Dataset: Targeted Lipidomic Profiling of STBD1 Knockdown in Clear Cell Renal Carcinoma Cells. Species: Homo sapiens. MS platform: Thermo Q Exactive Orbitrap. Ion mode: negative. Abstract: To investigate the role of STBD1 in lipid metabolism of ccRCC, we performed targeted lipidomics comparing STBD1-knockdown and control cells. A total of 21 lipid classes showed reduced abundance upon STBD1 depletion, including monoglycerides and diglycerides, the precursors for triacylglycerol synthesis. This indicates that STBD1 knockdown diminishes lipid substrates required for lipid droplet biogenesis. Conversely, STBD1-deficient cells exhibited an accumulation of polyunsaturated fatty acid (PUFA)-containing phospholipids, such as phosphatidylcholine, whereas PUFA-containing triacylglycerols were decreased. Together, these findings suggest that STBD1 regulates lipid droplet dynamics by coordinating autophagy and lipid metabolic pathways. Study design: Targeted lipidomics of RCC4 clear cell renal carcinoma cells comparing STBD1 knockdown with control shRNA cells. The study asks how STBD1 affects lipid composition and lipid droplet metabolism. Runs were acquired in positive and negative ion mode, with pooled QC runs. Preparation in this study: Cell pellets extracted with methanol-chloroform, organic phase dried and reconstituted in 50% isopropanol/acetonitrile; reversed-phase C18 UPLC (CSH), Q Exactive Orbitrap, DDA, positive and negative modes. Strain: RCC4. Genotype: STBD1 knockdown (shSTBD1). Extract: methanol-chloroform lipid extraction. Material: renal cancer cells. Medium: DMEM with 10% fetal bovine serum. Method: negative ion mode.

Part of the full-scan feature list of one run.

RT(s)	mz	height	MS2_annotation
592	860.541	2.2e5
594	1261.815	2.0e6
594	878.514	6.2e5
594	1329.802	2.7e5
594	946.502	2.6e5
594	800.498	2.3e5
595	903.596	2.9e5	PI 39:2, C48H89O13P [M-H]-
597	1235.799	6.0e5
598	584.526	1.0e7
598	574.498	4.1e6
598	601.517	1.4e6
598	698.503	8.6e5
598	652.514	4.9e5
598	538.520	2.5e5
598	864.612	2.3e5
598	618.447	2.3e5
598	623.537	2.1e5
600	762.567	6.9e5
600	1464.895	3.3e5
600	829.764	2.2e5
600	792.578	1.8e5	PC 33:0, C41H82NO8P [M+HCOO]-
603	774.545	6.8e6	C45H77NO7P-
603	788.582	1.1e6
603	856.607	9.4e5	PC 38:3, C46H86NO8P [M+HCOO]-
603	842.532	9.2e5
603	766.708	4.7e5
603	910.520	3.7e5
603	890.714	2.6e5
603	793.727	2.6e5
605	818.593	1.9e6
605	724.529	5.7e5
605	776.737	4.9e5
605	886.580	2.8e5
605	882.623	1.7e5	PC 40:4, C48H88NO8P [M+HCOO]-
608	774.610	1.1e6	C43H84NO10-
608	844.608	8.3e5	PC 37:2, C45H86NO8P [M+HCOO]-
608	814.597	2.6e5	C44H84NO7P [M+HCOO]-
610	764.582	2.4e6
610	596.526	1.1e6
610	586.498	4.8e5
610	1466.909	3.9e5
610	832.568	3.3e5
610	865.581	3.1e5	PI 36:0, C45H87O13P [M-H]-
611	891.597	9.6e5
613	574.498	2.3e5
613	585.530	1.8e5
615	1263.831	3.6e5
616	790.597	4.5e6
616	858.584	6.9e5
616	926.572	2.8e5
616	802.577	2.5e5	C47H82NO7P [M-H]-
616	1237.815	1.7e5
618	674.513	4.8e5	C37H73NO7P-
618	840.613	4.1e5	C46H86NO7P [M+HCOO]-
619	768.555	1.8e6	C43H80NO8P [M-H]-
619	816.613	9.1e5	C44H86NO7P [M+HCOO]-
619	836.543	2.6e5
619	866.628	1.7e5	C48H88NO7P [M+HCOO]-
621	768.517	1.6e6
621	730.540	1.4e6	C40H78NO8P [M-H]-
621	836.504	5.1e5
621	904.490	2.2e5
621	798.529	1.8e5
621	758.487	1.8e5
623	700.529	1.4e7	C39H75NO7P-
623	750.544	1.1e7	C43H77NO7P-
623	293.176	6.8e5	C17H25O4-
623	1121.887	6.7e5
623	756.555	5.7e5
623	473.283	2.0e5
623	1452.080	1.8e5
624	818.533	1.1e6
624	886.520	3.9e5
624	954.506	1.7e5
626	776.560	3.7e6	C45H80NO7P [M-H]-
626	726.545	2.9e6	C41H77NO7P-
626	844.548	4.6e5	C46H80NNaO9P-
626	794.532	3.9e5	C42H78NNaO9P-
626	917.613	3.2e5	PI 40:2, C49H91O13P [M-H]-
626	676.529	2.5e5	C37H75NO7P-
626	912.535	1.8e5
629	908.639	1.8e5	PC 42:5, C50H90NO8P [M+HCOO]-
633	702.541	2.0e6	C39H78NO7P [M-H]-
633	770.531	3.3e5
633	1014.710	1.8e5
633	942.567	1.7e5
634	806.592	2.6e6
634	874.579	4.3e5
636	752.560	2.2e6
636	728.559	5.8e5
636	816.576	5.2e5	PS 38:1, C44H84NO10P [M-H]-
636	842.592	3.0e5	PS 40:2, C46H86NO10P [M-H]-
636	820.548	2.7e5
636	598.542	2.1e5
637	778.575	1.0e6	C45H81NO7P-
639	832.608	1.3e7
639	900.595	1.9e6
639	794.571	3.5e5	PE 40:4, C45H82NO8P [M-H]-
639	855.660	3.5e5	SM 42:3;O2, C47H91N2O6P [M+HCOO]-
640	858.623	2.6e6	PC 38:2, C46H88NO8P [M+HCOO]-
640	968.582	6.7e5
640	768.555	5.8e5	PE 38:3, C43H80NO8P [M-H]-
640	822.580	3.6e5
640	926.611	3.6e5
640	890.566	2.0e5
642	1036.570	2.5e5
645	610.542	4.3e6	C37H72NO5-
645	600.513	1.7e6
645	820.586	3.8e5	PE 42:5, C47H84NO8P [M-H]-
645	802.575	2.1e5
645	678.529	1.7e5
647	627.532	4.1e5
647	724.519	1.7e5
649	718.540	8.6e5	C39H77NO8P-
649	786.528	1.8e5
652	800.626	1.3e6	C45H86NO10-
652	790.598	9.8e5
652	826.642	5.6e5	C47H88NO10-
652	817.616	5.1e5
652	1534.898	2.8e5
652	868.612	1.8e5
654	1466.910	2.2e6
654	752.560	1.4e6	C43H79NO7P-
655	744.555	2.7e7
655	812.543	3.2e6
655	770.571	2.3e6	PE 38:2, C43H82NO8P [M-H]-
655	880.530	1.0e6
655	1490.116	4.2e5
655	802.514	4.1e5
655	948.517	4.0e5
655	1512.098	2.9e5
655	838.558	2.9e5
655	473.283	2.2e5
655	636.557	2.0e5
655	829.533	2.0e5
655	870.502	1.7e5
657	714.545	6.7e5	C40H78NO7P [M-H]-
657	1002.710	1.7e5
659	1263.831	2.3e6
659	852.658	8.9e5	C49H90NO10-
659	842.628	5.3e5
659	1331.818	3.8e5
659	869.648	1.7e5
662	826.642	3.1e5	C47H88NO10-
665	676.557	4.0e5
670	612.558	1.2e6
670	602.529	7.6e5
670	629.548	3.3e5
670	726.536	2.4e5
672	1178.779	2.1e6	C61H112NO20-
672	1246.766	5.2e5
672	1168.750	4.0e5
672	778.576	3.1e5	C45H81NO7P-
672	688.589	2.2e5
672	1314.753	1.9e5
673	752.561	4.2e5	C43H79NO7P-
673	1468.927	3.0e5
675	1152.763	5.6e5
675	828.658	4.5e5
675	816.613	3.2e5	C44H86NO7P [M+HCOO]-
677	802.642	6.4e5	C45H88NO10-
677	1265.847	3.2e5
678	804.593	9.2e5	C47H83NO7P-
678	872.579	1.9e5
683	792.613	8.6e5
683	840.658	6.4e5
683	830.629	3.1e5
683	860.600	1.7e5
685	872.684	3.1e5
685	1179.782	1.8e5
687	702.545	5.5e5	C39H78NO7P [M-H]-
687	758.571	2.3e5	C42H82NO8P [M-H]-
687	886.616	2.2e5
688	818.629	1.1e6
690	728.561	6.7e6
690	1016.726	4.0e6	C55H102NO15-
690	1084.713	1.0e6
690	1006.697	8.1e5
690	864.535	5.0e5
690	970.720	4.0e5
690	1152.700	3.0e5
690	754.576	3.0e5	C43H82NO7P [M-H]-
690	806.609	3.0e5
690	786.520	1.8e5
692	796.548	1.2e6
692	932.523	3.0e5
693	990.710	1.2e6
693	1058.698	3.5e5
693	980.682	2.3e5
696	704.561	4.8e5
696	1180.794	4.2e5	C61H114NO20-
696	657.513	3.7e5
698	857.676	2.5e6	SM 42:2;O2, C47H93N2O6P [M+HCOO]-
698	925.664	5.6e5
698	993.651	2.6e5
698	870.624	2.3e5	PS 42:2, C48H90NO10P [M-H]-
700	844.608	5.6e5	PS 40:1, C46H88NO10P [M-H]-
701	730.576	1.5e6	C41H81NO7P-
701	683.528	3.3e5
701	798.563	2.9e5
703	831.661	6.3e5
703	834.623	2.2e5	PC 36:0, C44H88NO8P [M+HCOO]-
706	860.639	4.2e5	PC 38:1, C46H90NO8P [M+HCOO]-
708	886.655	2.7e5	PC 40:2, C48H92NO8P [M+HCOO]-
708	842.674	2.0e5	C48H92NO10-
713	1018.742	8.8e5	C55H104NO15-
713	1086.729	2.5e5
714	664.589	9.5e5	C41H78NO5-
714	654.560	5.2e5
714	655.564	5.1e5
714	778.567	2.2e5
716	854.673	1.8e7	C49H92NO10-
716	844.644	5.2e6
716	922.661	3.2e6
716	871.663	1.8e6
716	638.573	1.7e6
716	968.650	1.3e6
716	628.544	7.1e5
716	990.648	6.4e5
716	808.668	5.1e5
716	992.726	4.2e5
716	890.592	3.8e5
716	752.551	3.3e5
716	912.632	3.3e5
716	888.594	2.8e5
716	893.683	1.9e5
719	828.658	8.2e6
719	818.629	2.9e6
719	896.645	1.5e6
719	798.603	6.6e5
719	942.634	6.0e5
719	964.632	3.5e5
719	782.651	2.8e5
719	886.615	2.1e5
719	862.578	1.9e5
719	866.589	1.7e5
721	690.605	2.3e6	C43H80NO5-
721	772.587	7.9e5	PE 38:1, C43H84NO8P [M-H]-
721	707.595	6.6e5
721	804.582	5.0e5
722	680.576	1.4e6
724	859.692	8.1e5	SM 42:1;O2, C47H95N2O6P [M+HCOO]-
724	664.589	7.8e5	C41H78NO5-
724	654.560	6.2e5
724	656.558	2.0e5
724	927.679	2.0e5
725	1004.726	2.1e5
727	833.677	1.8e5	SM 40:0;O2, C45H93N2O6P [M+HCOO]-
737	666.605	2.7e5
737	656.576	2.1e5
739	856.689	5.4e6	C49H94NO10-
739	846.660	2.3e6
739	1180.794	2.2e6	C61H114NO20-
739	924.677	1.3e6
739	873.679	8.0e5
739	1248.782	6.5e5
739	970.666	5.7e5
739	640.589	4.4e5	C39H78NO5-
739	1170.766	3.7e5
739	630.560	2.8e5
739	992.663	2.5e5
739	657.580	2.3e5
739	1316.769	1.9e5
739	892.608	1.7e5
742	830.674	3.0e6	C47H92NO10-
742	820.645	1.3e6
742	898.661	6.3e5
742	944.650	2.7e5
745	678.605	7.0e5	C42H80NO5-
745	668.577	6.2e5
745	695.595	2.5e5
747	868.690	4.1e5	C50H94NO10-
747	858.660	1.9e5
752	842.674	1.3e6	C48H92NO10-
752	832.645	6.2e5
752	874.700	3.3e5
752	910.661	2.6e5
752	1044.758	2.2e5
755	756.592	5.1e5
757	1018.742	4.4e6	C55H104NO15-
757	1086.729	1.4e6
757	1008.713	9.4e5
757	1154.716	4.4e5
757	972.736	4.2e5
757	1076.700	2.3e5
757	678.605	1.9e5
757	1035.732	1.7e5
762	685.544	3.6e5
762	1182.810	2.8e5
763	872.640	3.6e5	PS 42:1, C48H92NO10P [M-H]-
763	758.607	2.2e5	C43H85NO7P-
768	927.681	2.4e5
768	680.621	2.0e5
768	711.560	1.8e5
770	859.693	1.1e6	SM 42:1;O2, C47H95N2O6P [M+HCOO]-
773	844.689	3.1e5
776	726.541	8.1e5
776	647.618	2.4e5
776	1088.743	2.2e5
776	731.630	2.0e5
776	781.508	1.8e5
778	692.620	1.8e7	C43H82NO5-
778	682.591	8.9e6
778	709.610	2.9e6
778	806.598	1.9e6
778	882.705	8.9e5
778	760.608	7.7e5
778	1020.757	7.5e5	C55H106NO15-
778	646.615	3.4e5	C42H80NO3-
778	872.677	2.8e5
778	950.692	2.0e5
780	826.634	5.7e5	PE 42:2, C47H90NO8P [M-H]-
780	588.898	2.1e5
781	666.605	7.9e6	C41H80NO5-
781	656.576	2.9e6
781	293.176	5.1e5	C17H25O4-
781	734.592	3.6e5
781	702.523	2.6e5
781	700.525	1.9e5
783	856.689	2.3e7	C49H94NO10-
783	846.660	6.0e6
783	924.676	4.3e6
783	873.679	1.9e6
783	970.666	1.1e6
783	992.664	9.3e5
783	780.582	8.3e5
783	810.683	6.7e5
783	316.948	5.0e5
783	914.647	4.5e5
783	384.936	4.1e5
783	248.960	4.1e5
783	452.923	3.5e5
783	890.609	3.4e5
783	378.919	2.3e5
783	895.697	2.1e5
783	982.633	2.1e5
784	800.618	8.2e5	PE 40:1, C45H88NO8P [M-H]-
784	520.911	2.9e5
784	718.638	2.3e5
789	682.592	2.0e6
789	728.539	2.8e5
789	726.542	2.7e5
792	861.710	2.1e5	SM 42:0;O2, C47H97N2O6P [M+HCOO]-
799	684.608	2.3e6
799	728.558	2.9e5
799	884.721	2.6e5	C51H98NO10-
801	694.636	3.0e6	C43H84NO5-
801	711.627	8.3e5
801	808.614	6.8e5
802	668.621	1.4e6	C41H82NO5-
802	658.592	9.5e5
802	782.598	3.2e5
804	858.705	4.0e6
804	848.676	1.7e6
804	926.692	8.5e5
804	875.695	4.8e5
804	972.682	2.7e5
804	994.680	2.3e5
807	696.608	3.4e5
809	706.637	3.6e5
812	680.621	1.1e6
812	670.592	9.5e5
812	870.705	3.8e5
812	697.611	3.7e5
812	794.598	2.1e5
812	860.675	1.9e5
834	682.637	1.9e5
834	672.608	1.8e5
837	710.623	9.0e5
837	720.652	8.9e5	C45H86NO5-
837	737.643	3.3e5
837	834.630	2.1e5
840	875.694	2.4e5
840	874.691	2.3e5
842	694.636	2.2e7	C43H84NO5-
842	684.607	1.0e7
842	711.626	2.9e6
842	808.613	2.0e6
842	828.649	1.5e6	C47H92NO8P [M-H]-
842	884.720	6.7e5	C51H98NO10-
842	762.623	6.4e5
842	648.630	4.2e5
842	793.553	2.2e5
842	783.525	2.0e5
844	728.557	8.5e5
844	896.636	2.9e5
858	722.669	2.0e5
858	712.639	2.0e5
861	886.737	1.7e5
863	696.652	2.6e6	Cer 42:0;O2, C42H85NO3 [M+HCOO]-
863	686.623	2.1e6
863	713.642	8.0e5
863	810.629	5.9e5
863	730.573	3.0e5
871	708.652	3.2e5
871	698.624	3.1e5
894	722.668	6.9e5	C45H88NO5-
894	712.639	6.7e5
894	739.658	2.4e5
894	856.681	1.7e5	C49H95NO8P-
